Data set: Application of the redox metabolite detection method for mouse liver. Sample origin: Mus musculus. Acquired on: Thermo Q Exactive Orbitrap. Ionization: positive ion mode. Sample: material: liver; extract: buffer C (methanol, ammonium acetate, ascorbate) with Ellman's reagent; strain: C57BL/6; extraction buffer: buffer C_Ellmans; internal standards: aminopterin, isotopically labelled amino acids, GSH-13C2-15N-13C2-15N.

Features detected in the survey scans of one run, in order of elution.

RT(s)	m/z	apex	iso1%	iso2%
538	413.998	1.6e5	-	-
538	536.119	1.5e5	-	-
538	250.111	1.4e5	-	-
538	86.096	1.2e5	-	-
538	284.106	9.1e4	-	-
538	164.091	7.1e4	-	-
539	822.557	1.8e5	-	-
539	395.049	1.4e5	-	-
539	348.248	1.3e5	-	-
539	132.118	1.2e5	-	-
541	215.070	2.7e5	-	-
541	405.107	1.7e5	-	-
541	85.028	1.6e5	-	-
541	231.068	1.3e5	-	-
541	101.060	7.6e4	-	-
542	577.158	2.0e5	-	-
542	125.984	1.9e5	-	-
542	605.172	1.9e5	-	-
542	119.035	1.3e5	-	-
542	465.015	1.1e5	-	-
542	648.062	1.0e5	-	-
544	97.027	2.2e5	-	-
544	87.017	2.0e5	-	-
544	395.024	1.4e5	-	-
544	378.083	1.4e5	-	-
544	138.103	1.2e5	-	-
544	71.073	9.8e4	-	-
545	473.085	2.8e5	-	-
545	367.150	1.8e5	-	-
545	532.088	1.6e5	-	-
545	753.089	1.3e5	-	-
545	314.136	1.2e5	-	-
545	620.436	1.1e5	-	-
546	517.120	1.5e5	-	-
546	353.120	1.4e5	-	-
546	495.066	1.4e5	-	-
546	518.092	1.4e5	-	-
546	130.088	1.2e5	-	-
546	84.044	1.1e5	-	-
546	256.012	1.0e5	-	-
546	95.013	8.1e4	-	-
548	775.073	2.8e5	-	-
548	141.018	2.5e5	-	-
548	361.057	2.1e5	-	-
548	147.067	2.0e5	-	-
548	774.077	1.5e5	-	-
548	194.066	1.4e5	-	-
548	378.047	1.3e5	-	-
548	204.995	1.1e5	-	-
548	184.021	1.0e5	-	-
548	74.060	6.7e4	-	-
549	85.048	2.2e5	-	-
549	129.018	1.4e5	-	-
549	200.184	1.2e5	-	-
549	112.039	9.6e4	-	-
549	213.160	8.8e4	-	-
549	253.040	7.8e4	-	-
549	177.113	7.4e4	-	-
551	229.118	2.1e5	-	-
551	110.027	1.9e5	-	-
551	247.092	1.8e5	-	-
551	119.086	1.7e5	-	-
551	833.144	1.3e5	-	-
551	115.095	1.2e5	-	-
551	495.139	1.2e5	-	-
551	205.086	1.1e5	-	-
551	246.022	1.0e5	-	-
551	236.222	9.6e4	-	-
551	482.405	8.6e4	-	-
551	298.039	8.2e4	-	-
551	80.964	7.3e4	-	-
551	192.168	6.2e4	-	-
552	252.040	2.4e5	-	-
552	174.040	2.4e5	-	-
552	217.129	2.3e5	-	-
552	126.032	1.5e5	-	-
552	340.001	1.3e5	-	-
552	72.081	1.0e5	-	-
552	161.092	8.5e4	-	-
552	240.096	7.7e4	-	-
554	147.123	2.4e5	-	-
554	522.121	2.1e5	-	-
554	708.129	2.0e5	-	-
554	261.242	1.1e5	-	-
555	147.028	2.6e5	-	-
555	914.145	2.5e5	-	-
555	130.011	2.2e5	-	-
555	789.129	2.1e5	-	-
555	130.040	1.7e5	-	-
555	524.058	1.5e5	-	-
555	149.083	1.3e5	-	-
555	489.398	1.0e5	-	-
555	101.107	9.2e4	-	-
555	90.091	8.8e4	-	-
555	371.315	8.3e4	-	-
555	85.052	7.5e4	-	-
555	120.044	7.1e4	-	-
555	102.091	6.9e4	-	-
555	99.055	6.5e4	-	-
557	458.101	2.7e5	-	-
